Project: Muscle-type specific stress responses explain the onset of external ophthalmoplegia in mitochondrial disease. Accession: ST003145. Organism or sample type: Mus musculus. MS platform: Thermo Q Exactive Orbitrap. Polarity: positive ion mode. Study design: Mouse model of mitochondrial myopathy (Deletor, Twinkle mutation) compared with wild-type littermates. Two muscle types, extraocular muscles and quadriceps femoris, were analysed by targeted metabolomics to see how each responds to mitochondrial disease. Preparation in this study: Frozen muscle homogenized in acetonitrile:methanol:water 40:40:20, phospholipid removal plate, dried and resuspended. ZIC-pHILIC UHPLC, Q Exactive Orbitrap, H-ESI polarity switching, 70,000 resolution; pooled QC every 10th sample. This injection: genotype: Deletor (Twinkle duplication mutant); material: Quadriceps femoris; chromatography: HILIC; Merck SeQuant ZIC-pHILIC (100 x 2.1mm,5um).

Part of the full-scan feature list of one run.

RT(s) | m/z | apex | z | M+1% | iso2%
535 | 200.068 | 3.5e6 | - | - | -
535 | 378.786 | 3.1e6 | - | - | -
536 | 59.073 | 3.8e6 | - | - | -
537 | 160.128 | 1.3e7 | - | - | -
537 | 160.144 | 4.4e6 | - | - | -
538 | 160.078 | 3.2e6 | - | - | -
539 | 146.118 | 8.3e7 | 1 | 7 | -
542 | 279.145 | 4.1e6 | 1 | 14 | -
544 | 357.213 | 4.5e7 | 1 | 15 | 2
544 | 175.108 | 1.5e7 | 1 | 9 | -
544 | 168.862 | 5.5e6 | - | - | -
544 | 250.051 | 5.3e6 | 1 | 7 | 9
544 | 250.808 | 5.0e6 | - | - | -
544 | 252.805 | 3.3e6 | - | - | -
549 | 385.129 | 4.1e6 | 1 | 16 | 5
550 | 262.129 | 1.3e7 | 1 | 12 | 1
550 | 104.071 | 3.8e6 | - | - | -
550 | 225.117 | 3.4e6 | - | - | -
551 | 118.086 | 5.1e6 | - | - | -
553 | 262.758 | 5.0e6 | - | - | -
553 | 336.691 | 3.9e6 | - | - | -
554 | 112.896 | 4.4e7 | - | - | -
554 | 114.893 | 1.6e7 | - | - | -
554 | 118.086 | 9.8e6 | 1 | 5 | -
554 | 186.828 | 6.5e6 | - | - | -
554 | 188.826 | 5.3e6 | - | - | -
554 | 260.761 | 4.1e6 | - | - | -
554 | 242.795 | 4.0e6 | - | - | -
554 | 79.990 | 4.0e6 | - | - | -
556 | 244.792 | 3.7e6 | - | - | -
559 | 248.113 | 8.4e6 | 1 | 12 | -
559 | 390.974 | 6.2e6 | - | - | -
559 | 392.971 | 3.2e6 | 1 | 15 | 13
560 | 94.930 | 2.8e7 | - | - | -
561 | 276.832 | 4.3e6 | - | - | -
563 | 121.068 | 1.7e8 | - | - | -
563 | 170.093 | 3.0e7 | 1 | 8 | -
563 | 121.570 | 1.9e7 | - | - | -
563 | 416.998 | 6.6e6 | - | - | -
563 | 176.128 | 6.1e6 | - | - | -
563 | 213.106 | 4.7e6 | - | - | -
563 | 96.068 | 3.8e6 | - | - | -
563 | 516.954 | 3.5e6 | - | - | -
564 | 317.041 | 5.3e7 | - | - | -
564 | 354.997 | 1.0e7 | 1 | 14 | 22
564 | 168.113 | 5.4e6 | 1 | 12 | -
565 | 597.118 | 3.1e6 | - | - | -
566 | 319.039 | 7.9e6 | 1 | 13 | -
566 | 323.075 | 5.1e6 | 1 | 15 | -
567 | 241.130 | 2.1e9 | 1 | 11 | 1
568 | 279.086 | 1.5e8 | 1 | 11 | 7
568 | 285.119 | 1.1e8 | 1 | 12 | 1
568 | 481.252 | 4.1e7 | 1 | 20 | 4
568 | 242.127 | 2.9e7 | - | - | -
568 | 519.208 | 2.9e7 | 1 | 26 | 8
568 | 557.164 | 2.1e7 | 1 | 24 | 17
568 | 595.120 | 1.2e7 | 1 | 27 | -
568 | 197.140 | 5.9e6 | 1 | 14 | -
568 | 96.068 | 5.4e6 | - | - | -
570 | 241.140 | 1.2e7 | 1 | 10 | 103
570 | 241.113 | 6.3e6 | - | - | -
571 | 224.103 | 3.2e6 | 1 | 15 | -
572 | 212.103 | 4.8e7 | - | - | -
572 | 318.045 | 5.8e6 | - | - | -
573 | 276.192 | 2.8e7 | 1 | 11 | -
575 | 90.055 | 4.2e6 | - | - | -
576 | 102.055 | 5.6e6 | 1 | 6 | -
578 | 120.066 | 5.7e7 | - | - | -
578 | 94.930 | 4.1e7 | - | - | -
578 | 74.060 | 7.5e6 | 1 | 3 | -
578 | 96.928 | 5.9e6 | - | - | -
579 | 233.933 | 5.3e6 | - | - | -
579 | 195.977 | 4.6e6 | 1 | 6 | 15
580 | 176.875 | 9.7e7 | 1 | 1 | 22
580 | 212.095 | 1.6e7 | 1 | 8 | 6
580 | 232.842 | 8.4e6 | - | - | -
581 | 314.787 | 7.5e6 | - | - | -
581 | 250.051 | 7.4e6 | 1 | 9 | 8
581 | 276.832 | 5.9e6 | 1 | 3 | 31
581 | 376.788 | 4.1e6 | - | - | -
582 | 256.093 | 7.8e6 | 1 | 11 | -
586 | 83.060 | 3.7e6 | - | - | -
586 | 118.086 | 3.6e6 | - | - | -
586 | 74.096 | 3.5e6 | 1 | 5 | -
587 | 257.900 | 9.9e6 | - | - | -
587 | 339.846 | 3.8e6 | - | - | -
588 | 296.066 | 6.2e7 | 1 | 9 | 6
588 | 258.121 | 3.2e6 | - | - | -
589 | 201.934 | 4.6e7 | 1 | 2 | 14
589 | 364.904 | 1.0e7 | - | - | -
589 | 326.948 | 5.6e6 | - | - | -
589 | 60.081 | 3.8e6 | - | - | -
589 | 489.919 | 3.2e6 | - | - | -
590 | 258.110 | 5.0e8 | 1 | 8 | 1
590 | 451.963 | 7.2e6 | 1 | 8 | 24
592 | 163.978 | 5.2e7 | 1 | 2 | 7
593 | 414.007 | 1.6e7 | 1 | 8 | 19
594 | 132.066 | 7.6e6 | - | - | -
594 | 664.036 | 4.0e6 | 1 | 29 | 31
595 | 539.022 | 1.5e7 | 1 | 12 | 24
595 | 167.049 | 9.8e6 | - | - | -
596 | 132.077 | 2.2e9 | - | - | -
596 | 126.022 | 6.3e8 | 1 | 0 | 5
596 | 251.037 | 1.2e8 | 1 | 4 | 10
596 | 376.051 | 3.4e7 | 1 | 8 | 14
596 | 501.066 | 2.2e7 | 1 | 12 | 21
596 | 626.080 | 1.0e7 | 1 | 20 | 25
596 | 393.078 | 5.6e6 | - | - | -
597 | 143.049 | 2.2e7 | - | - | -
597 | 127.025 | 1.5e7 | - | - | -
597 | 518.093 | 8.4e6 | 1 | 14 | 18
597 | 108.011 | 6.7e6 | - | - | -
597 | 127.021 | 5.5e6 | - | - | -
601 | 465.099 | 3.1e6 | - | - | -
602 | 132.077 | 4.1e9 | 1 | 3 | -
602 | 133.074 | 4.4e7 | - | - | -
602 | 507.121 | 1.6e7 | 1 | 18 | 17
602 | 632.135 | 5.5e6 | 1 | 17 | -
602 | 261.145 | 3.3e6 | - | - | -
603 | 215.070 | 9.4e6 | - | - | -
606 | 132.077 | 4.6e9 | 1 | 4 | -
606 | 263.146 | 2.3e8 | 1 | 7 | 1
606 | 90.055 | 7.9e7 | 1 | 3 | -
606 | 133.074 | 5.5e7 | - | - | -
606 | 513.176 | 1.6e7 | 1 | 13 | 6
606 | 638.190 | 5.0e6 | 1 | 23 | -
606 | 644.245 | 4.2e6 | - | - | -
606 | 264.143 | 3.8e6 | - | - | -
607 | 257.091 | 7.7e6 | - | - | -
607 | 519.230 | 7.4e6 | 1 | 22 | -
608 | 132.086 | 5.3e6 | - | - | -
608 | 72.055 | 3.3e6 | - | - | -
609 | 134.081 | 2.0e7 | - | - | -
609 | 132.037 | 1.1e7 | - | - | -
609 | 132.088 | 5.0e6 | - | - | -
610 | 132.073 | 3.5e7 | - | - | -
610 | 132.082 | 3.3e7 | - | - | -
610 | 114.066 | 1.5e7 | 1 | 7 | -
610 | 87.079 | 3.1e6 | - | - | -
611 | 147.076 | 7.6e7 | - | - | -
611 | 130.050 | 4.2e7 | - | - | -
611 | 132.118 | 1.0e7 | - | - | -
612 | 133.080 | 1.7e8 | - | - | -
612 | 170.033 | 2.0e7 | - | - | -
612 | 278.146 | 3.6e6 | - | - | -
615 | 201.934 | 3.7e6 | - | - | -
615 | 433.106 | 3.5e6 | - | - | -
616 | 147.076 | 2.8e8 | 1 | 5 | 1
616 | 130.050 | 1.6e8 | 1 | 5 | -
616 | 308.091 | 1.6e8 | 1 | 11 | 4
616 | 84.044 | 1.1e7 | - | - | -
616 | 133.061 | 8.8e6 | - | - | -
616 | 110.027 | 5.0e6 | - | - | -
616 | 132.094 | 3.5e6 | - | - | -
617 | 346.047 | 2.0e7 | 1 | 12 | 14
618 | 185.032 | 1.5e7 | - | - | -
619 | 133.061 | 1.2e7 | 1 | 7 | -
619 | 257.124 | 8.3e6 | 1 | 10 | -
621 | 251.037 | 4.0e6 | - | - | -
622 | 241.130 | 1.0e7 | 1 | 13 | -
623 | 158.154 | 4.6e7 | 1 | 8 | -
624 | 106.086 | 2.5e7 | 1 | 4 | -
624 | 146.092 | 1.4e7 | 1 | 5 | -
626 | 184.073 | 8.6e7 | 1 | 5 | 1
626 | 265.070 | 3.2e7 | 1 | 10 | 8
628 | 148.061 | 1.2e8 | 1 | 5 | 1
628 | 227.123 | 6.4e6 | 1 | 12 | 98
628 | 110.071 | 5.9e6 | - | - | -
629 | 164.082 | 3.4e6 | - | - | -
629 | 102.055 | 3.1e6 | - | - | -
630 | 227.114 | 1.5e9 | 1 | 10 | -
630 | 271.104 | 5.5e7 | 1 | 11 | 1
630 | 453.221 | 4.7e7 | 1 | 19 | 4
630 | 210.087 | 4.0e7 | 1 | 10 | -
630 | 156.077 | 3.7e7 | 1 | 6 | -
630 | 228.111 | 2.0e7 | 1 | 2 | -
630 | 198.087 | 1.5e7 | 1 | 7 | -
630 | 181.108 | 1.4e7 | 1 | 9 | -
630 | 209.103 | 6.4e6 | 1 | 12 | -
630 | 491.177 | 3.6e6 | 1 | 18 | -
632 | 114.061 | 9.2e6 | - | - | -
633 | 90.055 | 3.2e7 | - | - | -
633 | 104.071 | 1.4e7 | 1 | 3 | -
633 | 216.063 | 4.7e6 | - | - | -
637 | 118.086 | 5.1e6 | - | - | -
638 | 245.113 | 3.3e6 | - | - | -
640 | 106.050 | 2.7e7 | 1 | 3 | 1
640 | 76.039 | 1.9e7 | - | - | -
641 | 170.092 | 7.9e6 | 1 | 8 | -
643 | 76.039 | 5.0e7 | 1 | 2 | -
643 | 147.077 | 4.0e6 | - | - | -
644 | 212.095 | 3.5e7 | 1 | 7 | 5
644 | 381.079 | 3.2e6 | 1 | 12 | -
645 | 176.103 | 7.4e7 | - | - | -
645 | 134.045 | 1.9e7 | 1 | 5 | -
645 | 489.115 | 1.8e7 | 1 | 17 | 4
646 | 76.039 | 3.7e7 | 1 | 3 | 1
647 | 132.077 | 5.6e7 | - | - | -
647 | 218.114 | 2.1e7 | 1 | 9 | 1
648 | 74.096 | 5.2e6 | - | - | -
651 | 176.103 | 2.0e8 | 1 | 6 | 1
651 | 159.077 | 7.1e7 | 1 | 6 | 1
652 | 174.149 | 6.2e6 | - | - | -
652 | 231.098 | 4.8e6 | 1 | 7 | -
654 | 315.059 | 3.4e6 | 1 | 11 | -
655 | 360.150 | 3.4e7 | - | - | -
655 | 325.043 | 9.6e6 | 1 | 9 | 1
657 | 118.061 | 1.2e7 | 1 | 3 | -
657 | 114.066 | 6.2e6 | - | - | -
657 | 168.044 | 6.0e6 | 1 | 3 | 4
657 | 90.055 | 3.0e6 | - | - | -
659 | 156.077 | 3.4e7 | - | - | -
660 | 74.097 | 6.6e6 | - | - | -
660 | 137.046 | 5.6e6 | - | - | -
660 | 361.154 | 4.4e6 | - | - | -
660 | 118.086 | 4.4e6 | - | - | -
661 | 83.060 | 3.7e6 | - | - | -
663 | 114.066 | 4.1e6 | - | - | -
665 | 74.097 | 5.1e6 | - | - | -
665 | 114.066 | 3.1e6 | - | - | -
666 | 428.037 | 3.7e6 | 1 | 12 | -
671 | 137.046 | 1.4e8 | 1 | 5 | -
671 | 97.028 | 5.2e6 | 1 | 4 | -
672 | 349.055 | 3.1e8 | 1 | 11 | 2
672 | 697.102 | 4.4e7 | 1 | 24 | 6
673 | 579.074 | 4.0e6 | 1 | 17 | 5
674 | 83.060 | 4.1e6 | - | - | -
674 | 231.027 | 3.1e6 | 1 | 6 | -
681 | 324.059 | 3.5e6 | 1 | 9 | -
682 | 132.077 | 1.2e7 | - | - | -
682 | 74.097 | 4.0e6 | - | - | -
688 | 522.203 | 9.3e6 | 1 | 20 | 5
694 | 132.077 | 1.3e7 | - | - | -
694 | 74.097 | 4.5e6 | - | - | -
697 | 74.097 | 5.4e6 | - | - | -
701 | 132.077 | 7.4e6 | - | - | -
704 | 74.096 | 5.5e6 | - | - | -
710 | 74.097 | 6.1e6 | - | - | -
717 | 364.065 | 1.3e7 | 1 | 10 | 2
719 | 156.077 | 8.5e6 | - | - | -
719 | 132.077 | 5.7e6 | - | - | -
719 | 205.119 | 5.3e6 | 1 | 9 | 1
720 | 242.642 | 9.5e6 | 2 | 22 | -
729 | 305.098 | 9.7e6 | 1 | 11 | 2
729 | 350.156 | 4.1e6 | 1 | 13 | 3
730 | 74.096 | 7.7e6 | - | - | -
730 | 132.077 | 5.7e6 | - | - | -
730 | 114.066 | 3.8e6 | - | - | -
735 | 156.077 | 1.3e7 | - | - | -
739 | 176.165 | 2.0e7 | 1 | 10 | -
745 | 156.077 | 1.0e7 | - | - | -
746 | 74.097 | 7.6e6 | - | - | -
756 | 126.103 | 7.0e6 | - | - | -
758 | 338.031 | 8.1e6 | 1 | 7 | 4
770 | 74.096 | 7.7e6 | - | - | -
771 | 156.077 | 5.2e6 | - | - | -
773 | 74.097 | 7.4e6 | - | - | -
775 | 156.077 | 5.8e6 | - | - | -
777 | 301.153 | 3.7e6 | 1 | 11 | 2
783 | 74.096 | 9.3e6 | - | - | -
783 | 114.066 | 3.8e6 | - | - | -
783 | 118.086 | 3.6e6 | - | - | -
798 | 203.150 | 9.7e6 | 1 | 8 | -
804 | 156.077 | 5.1e6 | - | - | -
806 | 104.107 | 1.6e7 | 1 | 12 | -
812 | 74.096 | 1.3e7 | 1 | 0 | -
812 | 114.066 | 3.4e6 | - | - | -
813 | 62.060 | 4.0e6 | 1 | 3 | -
814 | 104.107 | 1.4e8 | - | - | -
819 | 104.107 | 1.2e8 | 1 | 6 | -
819 | 62.060 | 4.9e6 | - | - | -
825 | 189.160 | 3.1e7 | 1 | 9 | -
827 | 156.077 | 4.0e6 | - | - | -
828 | 74.096 | 7.6e6 | - | - | -
828 | 105.110 | 3.4e6 | - | - | -
830 | 133.097 | 4.6e6 | - | - | -
832 | 357.250 | 3.1e7 | 1 | 19 | 2
837 | 133.097 | 1.1e7 | 1 | 5 | 1
837 | 116.071 | 3.5e6 | 1 | 6 | -
837 | 114.066 | 3.1e6 | - | - | -
839 | 179.129 | 3.5e7 | 2 | 17 | -
840 | 74.096 | 8.7e6 | - | - | -
840 | 114.066 | 3.2e6 | - | - | -
847 | 74.097 | 7.2e6 | - | - | -
853 | 74.097 | 6.6e6 | - | - | -
856 | 74.096 | 8.3e6 | - | - | -
863 | 74.096 | 7.6e6 | - | - | -
866 | 161.129 | 3.4e6 | 1 | 8 | -
869 | 114.066 | 3.5e6 | - | - | -
878 | 74.097 | 1.0e7 | - | - | -
878 | 114.066 | 3.2e6 | - | - | -
890 | 114.066 | 3.8e6 | - | - | -
893 | 74.096 | 1.1e7 | - | - | -
893 | 147.113 | 8.7e6 | - | - | -
893 | 118.086 | 3.6e6 | - | - | -
894 | 112.087 | 1.4e7 | - | - | -
898 | 246.181 | 1.1e8 | 1 | 12 | 1
898 | 148.116 | 3.5e6 | 1 | 6 | -
903 | 147.113 | 6.9e7 | 1 | 6 | -
903 | 130.086 | 2.8e7 | 1 | 8 | 1
903 | 191.103 | 5.8e6 | 1 | 9 | 1
906 | 84.081 | 3.2e6 | 1 | 6 | -
909 | 74.096 | 8.1e6 | - | - | -
913 | 112.087 | 1.5e7 | 1 | 5 | -
915 | 74.097 | 9.1e6 | - | - | -
922 | 74.097 | 9.4e6 | - | - | -
930 | 212.095 | 3.5e7 | 1 | 7 | 6
930 | 194.085 | 3.7e6 | 1 | 8 | 5
930 | 171.113 | 3.4e6 | 1 | 7 | 1
930 | 224.128 | 3.2e6 | 1 | 11 | -
935 | 175.119 | 1.1e8 | 1 | 6 | -
938 | 74.097 | 9.1e6 | - | - | -
940 | 219.109 | 3.5e6 | 1 | 7 | -
946 | 114.066 | 3.2e6 | - | - | -
953 | 74.097 | 7.3e6 | - | - | -
962 | 74.097 | 9.2e6 | - | - | -
971 | 114.066 | 3.4e6 | - | - | -
972 | 74.097 | 8.4e6 | - | - | -
974 | 74.097 | 9.5e6 | - | - | -
984 | 74.097 | 8.9e6 | - | - | -
984 | 114.066 | 3.3e6 | - | - | -
1001 | 74.097 | 7.9e6 | - | - | -
1005 | 74.097 | 8.8e6 | - | - | -
1015 | 74.096 | 9.8e6 | - | - | -
1016 | 114.066 | 3.1e6 | - | - | -
1034 | 74.096 | 9.9e6 | - | - | -
1034 | 114.066 | 3.5e6 | - | - | -
1043 | 74.096 | 1.0e7 | - | - | -
1053 | 74.097 | 1.1e7 | 1 | 0 | -
1055 | 114.066 | 3.1e6 | - | - | -
1058 | 74.097 | 6.7e6 | - | - | -
1065 | 74.097 | 8.1e6 | - | - | -
1073 | 74.097 | 9.0e6 | - | - | -
1082 | 74.097 | 8.3e6 | - | - | -
1087 | 74.097 | 1.0e7 | - | - | -
1103 | 74.097 | 1.1e7 | - | - | -
1106 | 74.097 | 8.2e6 | - | - | -
1131 | 74.097 | 9.3e6 | - | - | -
1141 | 74.097 | 8.8e6 | - | - | -
1146 | 74.097 | 1.1e7 | - | - | -
1146 | 114.066 | 3.1e6 | - | - | -
1156 | 74.097 | 6.3e6 | - | - | -
1165 | 74.097 | 8.9e6 | - | - | -
1170 | 74.097 | 8.7e6 | - | - | -
1181 | 74.097 | 1.0e7 | - | - | -
1184 | 74.097 | 9.1e6 | - | - | -
1191 | 74.097 | 9.5e6 | - | - | -
1198 | 74.097 | 8.6e6 | - | - | -
1205 | 59.061 | 3.1e6 | - | - | -
1211 | 74.097 | 8.4e6 | - | - | -
1214 | 59.061 | 6.5e6 | - | - | -
1219 | 59.061 | 9.0e6 | - | - | -
1220 | 59.061 | 9.1e6 | - | - | -
1222 | 59.061 | 1.0e7 | - | - | -
1225 | 74.097 | 1.0e7 | - | - | -
1228 | 59.061 | 1.2e7 | - | - | -
1228 | 74.097 | 1.0e7 | - | - | -
1229 | 74.097 | 1.1e7 | - | - | -
1231 | 59.061 | 1.2e7 | 1 | 3 | -
1239 | 59.061 | 9.7e6 | - | - | -
1241 | 59.061 | 8.8e6 | - | - | -
1260 | 114.066 | 3.2e6 | - | - | -
1263 | 74.097 | 3.5e6 | - | - | -
1264 | 59.061 | 4.0e6 | - | - | -
1264 | 114.066 | 3.1e6 | - | - | -
1277 | 83.061 | 3.2e6 | - | - | -
1281 | 114.066 | 3.1e6 | - | - | -
1294 | 114.066 | 3.6e6 | - | - | -
1294 | 74.096 | 3.4e6 | - | - | -
1295 | 83.060 | 4.5e6 | - | - | -
1299 | 83.060 | 4.8e6 | - | - | -
1299 | 114.066 | 3.5e6 | - | - | -
1316 | 83.060 | 4.8e6 | - | - | -
1316 | 114.066 | 3.3e6 | - | - | -
1316 | 74.097 | 3.2e6 | - | - | -
1320 | 114.066 | 3.5e6 | - | - | -
1328 | 114.066 | 3.1e6 | - | - | -
1334 | 83.060 | 5.0e6 | - | - | -
1358 | 83.060 | 3.7e6 | - | - | -
1392 | 128.954 | 3.3e6 | - | - | -
1402 | 128.954 | 3.7e6 | - | - | -
1416 | 128.954 | 4.5e6 | - | - | -
1418 | 83.061 | 3.1e6 | - | - | -
1423 | 128.954 | 5.1e6 | - | - | -
1430 | 128.954 | 5.9e6 | - | - | -
1438 | 128.954 | 6.0e6 | - | - | -
